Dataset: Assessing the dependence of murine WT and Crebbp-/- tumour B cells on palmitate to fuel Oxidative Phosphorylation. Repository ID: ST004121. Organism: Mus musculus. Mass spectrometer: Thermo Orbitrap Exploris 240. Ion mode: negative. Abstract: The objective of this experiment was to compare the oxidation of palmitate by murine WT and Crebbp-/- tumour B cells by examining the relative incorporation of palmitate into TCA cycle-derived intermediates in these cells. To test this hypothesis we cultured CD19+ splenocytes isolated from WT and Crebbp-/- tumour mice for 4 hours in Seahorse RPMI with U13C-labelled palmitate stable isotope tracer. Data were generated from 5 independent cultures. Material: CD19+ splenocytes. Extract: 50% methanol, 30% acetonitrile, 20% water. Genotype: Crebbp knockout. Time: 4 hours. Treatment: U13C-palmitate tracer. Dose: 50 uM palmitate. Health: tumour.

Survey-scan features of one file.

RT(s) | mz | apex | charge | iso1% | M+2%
154 | 227.129 | 8.1e4 | - | - | -
154 | 795.558 | 7.3e4 | - | - | -
154 | 153.992 | 7.2e4 | - | - | -
154 | 188.952 | 6.4e4 | - | - | -
154 | 778.577 | 6.1e4 | - | - | -
154 | 253.086 | 4.9e4 | - | - | -
154 | 84.991 | 4.4e4 | - | - | -
154 | 221.082 | 4.2e4 | - | - | -
154 | 845.639 | 4.1e4 | - | - | -
154 | 854.591 | 4.1e4 | - | - | -
155 | 311.169 | 5.6e5 | 1 | 20 | -
155 | 154.041 | 5.2e5 | - | - | -
155 | 112.986 | 3.9e5 | - | - | -
155 | 265.148 | 2.3e5 | - | - | -
155 | 328.155 | 2.3e5 | 1 | 28 | -
155 | 267.109 | 1.9e5 | - | - | -
155 | 248.080 | 1.8e5 | - | - | -
155 | 165.021 | 1.7e5 | - | - | -
155 | 314.140 | 8.0e4 | - | - | -
155 | 448.212 | 7.3e4 | - | - | -
155 | 293.151 | 5.0e4 | - | - | -
155 | 138.988 | 4.6e4 | - | - | -
155 | 313.239 | 4.1e4 | - | - | -
156 | 242.176 | 5.0e5 | - | - | -
156 | 241.072 | 5.0e5 | - | - | -
156 | 227.092 | 4.7e5 | - | - | -
156 | 225.077 | 4.0e5 | - | - | -
156 | 437.267 | 3.5e5 | - | - | -
156 | 339.200 | 3.0e5 | - | - | -
156 | 223.061 | 2.9e5 | - | - | -
156 | 689.418 | 2.6e5 | - | - | -
156 | 297.153 | 2.5e5 | - | - | -
156 | 214.135 | 2.3e5 | - | - | -
156 | 252.135 | 1.9e5 | - | - | -
156 | 193.051 | 1.7e5 | - | - | -
156 | 351.145 | 1.6e5 | - | - | -
156 | 307.166 | 1.5e5 | - | - | -
156 | 166.051 | 1.2e5 | - | - | -
156 | 317.139 | 1.1e5 | - | - | -
156 | 166.016 | 9.4e4 | - | - | -
156 | 163.076 | 9.0e4 | - | - | -
156 | 162.031 | 5.4e4 | - | - | -
156 | 91.030 | 3.9e4 | - | - | -
157 | 452.278 | 8.0e5 | - | - | -
157 | 409.236 | 7.9e5 | - | - | -
157 | 157.087 | 7.7e5 | - | - | -
157 | 570.341 | 6.2e5 | - | - | -
157 | 582.341 | 5.3e5 | 1 | 38 | -
157 | 213.077 | 5.3e5 | - | - | -
157 | 199.098 | 4.7e5 | - | - | -
157 | 436.283 | 4.6e5 | - | - | -
157 | 254.103 | 4.3e5 | - | - | -
157 | 464.315 | 4.3e5 | - | - | -
157 | 260.129 | 4.0e5 | - | - | -
157 | 438.299 | 3.5e5 | - | - | -
157 | 143.071 | 2.6e5 | - | - | -
157 | 542.346 | 2.5e5 | - | - | -
157 | 197.082 | 2.3e5 | - | - | -
157 | 297.134 | 2.3e5 | - | - | -
157 | 205.051 | 2.2e5 | - | - | -
157 | 435.252 | 2.0e5 | - | - | -
157 | 223.109 | 1.8e5 | - | - | -
157 | 127.076 | 1.7e5 | - | - | -
157 | 326.124 | 1.7e5 | - | - | -
157 | 215.092 | 1.7e5 | - | - | -
157 | 187.134 | 1.7e5 | - | - | -
157 | 83.025 | 1.7e5 | - | - | -
157 | 211.061 | 1.6e5 | - | - | -
157 | 241.144 | 1.6e5 | - | - | -
157 | 211.098 | 1.5e5 | - | - | -
157 | 74.025 | 1.5e5 | - | - | -
157 | 239.112 | 1.5e5 | - | - | -
157 | 167.071 | 1.4e5 | - | - | -
157 | 168.067 | 1.3e5 | - | - | -
157 | 213.113 | 1.2e5 | - | - | -
157 | 310.130 | 1.2e5 | - | - | -
157 | 173.082 | 1.2e5 | - | - | -
157 | 201.113 | 1.1e5 | - | - | -
157 | 181.051 | 1.1e5 | - | - | -
157 | 298.130 | 1.0e5 | - | - | -
157 | 94.030 | 1.0e5 | - | - | -
157 | 155.071 | 1.0e5 | - | - | -
157 | 181.087 | 1.0e5 | - | - | -
157 | 207.114 | 9.8e4 | - | - | -
157 | 240.088 | 9.3e4 | - | - | -
157 | 151.040 | 8.8e4 | - | - | -
157 | 255.124 | 7.8e4 | - | - | -
157 | 347.150 | 7.4e4 | - | - | -
157 | 167.051 | 6.4e4 | - | - | -
157 | 196.061 | 6.1e4 | - | - | -
157 | 252.124 | 5.9e4 | - | - | -
157 | 195.066 | 5.6e4 | - | - | -
157 | 642.092 | 5.4e4 | - | - | -
157 | 221.046 | 5.3e4 | - | - | -
157 | 179.071 | 5.1e4 | - | - | -
158 | 481.247 | 8.0e5 | - | - | -
158 | 143.035 | 7.8e5 | - | - | -
158 | 366.166 | 7.7e5 | - | - | -
158 | 389.154 | 7.4e5 | 1 | 33 | -
158 | 183.074 | 7.4e5 | - | - | -
